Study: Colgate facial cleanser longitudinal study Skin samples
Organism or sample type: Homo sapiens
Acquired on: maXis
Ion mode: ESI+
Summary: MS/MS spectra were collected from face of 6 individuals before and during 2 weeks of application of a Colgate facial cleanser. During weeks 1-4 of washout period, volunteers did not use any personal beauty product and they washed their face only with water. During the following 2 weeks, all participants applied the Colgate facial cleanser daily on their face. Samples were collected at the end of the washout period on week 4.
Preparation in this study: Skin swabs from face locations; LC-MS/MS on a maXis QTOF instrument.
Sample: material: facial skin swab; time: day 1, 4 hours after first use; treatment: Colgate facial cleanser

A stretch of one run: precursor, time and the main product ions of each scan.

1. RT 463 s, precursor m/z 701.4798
strong (>30%): 701.4811
weak (<5%): 603.4463 699.4791 419.2272 585.4368 309.2727 337.1032 310.2786 185.1165 604.4393 341.2643 151.1473 166.1257 249.1946

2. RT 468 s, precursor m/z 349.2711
strong (>30%): 349.2697
medium (5-30%): 347.2543
weak (<5%): 277.1865 133.0925 251.1532 293.1341 105.0810 174.9534 261.1953 347.2011 333.2204 135.1184 257.2244 345.8545

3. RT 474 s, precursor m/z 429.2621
strong (>30%): 429.2606 413.3757
medium (5-30%): 413.3434 97.0999 427.3069 395.3652 149.0977 385.3472
weak (<5%): 112.9690 97.0603 184.1404 111.1196 219.2113 427.3575

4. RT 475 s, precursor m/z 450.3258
strong (>30%): 450.3237 179.0712 91.0548
medium (5-30%): 261.1544 207.1083 135.1124 185.1417 409.3111 409.2810 183.1675 181.0990 395.3740 193.0887 197.1159

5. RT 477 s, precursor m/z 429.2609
strong (>30%): 429.2612
weak (<5%): 324.3276 427.3066 413.3731 187.1508 325.3186 414.3783 155.0995 411.3589 109.0635 177.1251 427.3466 110.0946 147.1129

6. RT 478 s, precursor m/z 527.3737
strong (>30%): 449.3442 467.3575 187.1500 525.3778 311.2932 269.2253 151.1129 527.3783 468.3608 201.1646 407.3254 109.0998 165.1353 95.0484

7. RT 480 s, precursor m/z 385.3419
strong (>30%): 367.3250 293.2920 368.3248 383.3112 368.3822 275.2708 123.1141 163.1172 207.1300 149.1308 191.1463 276.2744 123.0891 383.1653

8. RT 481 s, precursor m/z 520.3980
strong (>30%): 441.3535 520.4031 442.3559
medium (5-30%): 311.2965 107.0820 309.2997 334.1953 506.3198 118.0866 479.2575 462.3452 449.2846 501.4123 175.1342

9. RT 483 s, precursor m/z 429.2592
strong (>30%): 429.2616
medium (5-30%): 427.3025 395.3208 426.3260 95.0833 202.1699 408.1406 113.0624 189.1644 107.0888 267.2763
weak (<5%): 159.1039 228.1924 157.0961

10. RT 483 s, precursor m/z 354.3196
strong (>30%): 354.3152 331.2960 147.0844 322.2906 95.0863 314.2858
medium (5-30%): 167.1434 247.2114 307.2498 333.3170 352.2117 293.1753 207.2103 230.1461

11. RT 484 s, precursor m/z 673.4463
strong (>30%): 673.4516
medium (5-30%): 615.4379
weak (<5%): 407.1932 616.4545 671.4938 159.1188 415.2411 311.2887 181.1153 617.4581 349.1868 671.4465 389.1870 671.4277

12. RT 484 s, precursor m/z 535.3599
strong (>30%): 535.3622
medium (5-30%): 533.3743 282.2823 280.1601 239.1140 269.2414 225.1041 107.0829 299.2979 109.0955 85.1036 149.0593 203.0315 366.8937
